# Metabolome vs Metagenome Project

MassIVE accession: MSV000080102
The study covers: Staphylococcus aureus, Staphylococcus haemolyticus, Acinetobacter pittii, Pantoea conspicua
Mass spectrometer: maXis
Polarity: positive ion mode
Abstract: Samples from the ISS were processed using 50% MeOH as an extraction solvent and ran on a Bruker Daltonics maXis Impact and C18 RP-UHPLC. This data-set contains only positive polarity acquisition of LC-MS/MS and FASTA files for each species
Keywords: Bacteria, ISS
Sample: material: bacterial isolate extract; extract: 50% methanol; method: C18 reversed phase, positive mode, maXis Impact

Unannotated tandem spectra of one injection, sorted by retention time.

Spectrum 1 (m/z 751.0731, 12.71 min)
244.187=16.6,
273.712=18.4,
389.291=21.6,
409.304=26.3,
416.331=17.7,
434.976=17.7,
455.010=17.3,
496.396=18.4,
505.381=22.0,
525.907=33.9,
526.398=17.9,
533.410=17.1,
554.416=23.5,
584.440=20.7,
633.488=17.5,
668.849=19.7,
718.942=19.7,
751.068=100.0

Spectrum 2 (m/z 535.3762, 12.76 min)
132.882=9.0,
190.923=8.3,
202.063=8.8,
205.064=9.3,
208.805=9.1,
221.057=8.8,
240.077=12.6,
243.099=18.7,
261.113=9.1,
271.340=8.5,
301.175=8.5,
303.100=9.6,
350.173=9.5,
357.349=8.6,
383.123=9.6,
403.070=12.4,
533.453=10.6,
535.377=100.0

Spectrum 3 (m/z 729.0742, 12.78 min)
117.104=27.8,
190.141=28.5,
315.223=32.9,
331.252=35.2,
344.746=27.5,
380.792=27.2,
400.301=31.9,
429.332=27.5,
438.323=37.6,
438.329=37.2,
496.395=45.6,
496.895=46.6,
612.996=31.2,
670.517=33.9,
713.156=28.9,
725.556=40.6,
726.072=30.5,
729.067=100.0

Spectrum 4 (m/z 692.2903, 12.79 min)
182.137=21.0,
228.839=20.8,
313.233=25.7,
380.788=30.7,
435.330=33.7,
474.032=20.8,
474.351=19.6,
496.388=23.5,
507.058=20.8,
525.405=32.7,
525.647=19.8,
525.908=24.5,
554.431=28.7,
641.504=23.3,
677.511=19.3,
688.799=29.0,
689.534=26.2,
692.294=100.0

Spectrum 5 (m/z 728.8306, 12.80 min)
143.109=18.7,
432.773=20.3,
447.354=24.3,
467.361=47.9,
487.397=21.2,
525.405=18.7,
571.119=18.9,
580.790=18.9,
583.962=21.6,
603.478=18.3,
621.488=20.3,
641.534=29.0,
692.306=28.3,
714.567=22.7,
725.063=23.4,
725.564=25.6,
727.196=18.7,
728.829=100.0

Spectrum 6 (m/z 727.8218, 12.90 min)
175.147=41.6,
357.934=31.2,
380.282=41.6,
438.327=42.4,
467.350=34.6,
487.366=31.6,
525.398=33.8,
554.923=40.5,
596.488=32.3,
612.473=36.8,
695.034=32.7,
714.289=32.7,
724.538=35.3,
724.798=30.5,
725.014=30.1,
725.311=100.0,
725.351=66.2,
725.806=47.9

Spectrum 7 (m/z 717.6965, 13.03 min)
380.226=33.7,
380.727=35.7,
419.253=16.5,
438.766=18.0,
447.287=20.3,
496.323=35.7,
505.322=17.2,
525.332=18.4,
583.369=22.7,
679.435=24.2,
680.671=17.6,
682.181=16.3,
682.332=16.3,
692.448=16.5,
714.445=39.5,
714.713=26.9,
715.863=20.9,
717.694=100.0

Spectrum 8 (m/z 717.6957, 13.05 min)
87.056=24.9,
146.087=20.8,
244.146=21.3,
286.172=21.8,
313.177=22.2,
409.749=31.8,
435.276=21.8,
496.302=21.0,
533.988=19.3,
554.339=26.6,
567.011=20.8,
584.693=21.8,
714.190=26.2,
714.445=30.3,
714.697=19.6,
715.431=39.6,
715.646=23.7,
717.694=100.0

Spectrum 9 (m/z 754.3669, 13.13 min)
157.084=26.7,
351.158=32.4,
415.864=25.1,
416.194=25.7,
447.214=31.7,
495.230=24.8,
539.259=25.4,
554.269=24.4,
554.779=32.4,
612.802=27.0,
699.795=24.8,
717.595=25.4,
721.125=26.7,
738.381=37.8,
739.621=26.0,
741.947=29.5,
750.864=24.8,
754.369=100.0

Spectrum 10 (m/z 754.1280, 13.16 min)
331.159=22.1,
377.177=17.4,
409.197=27.8,
446.197=26.8,
460.207=17.7,
467.234=20.3,
496.741=19.5,
511.761=18.1,
513.260=22.1,
525.769=18.5,
583.280=37.9,
679.329=19.3,
717.852=17.4,
739.859=17.7,
750.388=30.0,
751.357=19.1,
752.456=19.1,
754.127=100.0

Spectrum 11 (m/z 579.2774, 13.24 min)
153.030=10.0,
155.095=16.9,
206.990=8.4,
240.729=10.2,
242.138=9.8,
245.045=9.3,
270.035=9.3,
280.090=11.1,
296.292=9.0,
316.163=10.0,
327.182=15.3,
328.175=9.3,
351.183=11.2,
380.185=8.8,
403.964=9.5,
428.098=9.3,
451.211=10.5,
579.279=100.0

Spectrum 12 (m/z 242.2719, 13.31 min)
47.937=13.2,
75.002=12.5,
100.105=18.4,
101.108=10.2,
126.959=13.9,
131.158=10.0,
135.066=13.5,
141.942=10.2,
142.152=82.5,
143.162=10.5,
154.974=9.3,
175.123=10.9,
184.195=19.5,
186.175=11.2,
192.860=10.9,
200.110=11.2,
211.109=13.3,
242.272=100.0
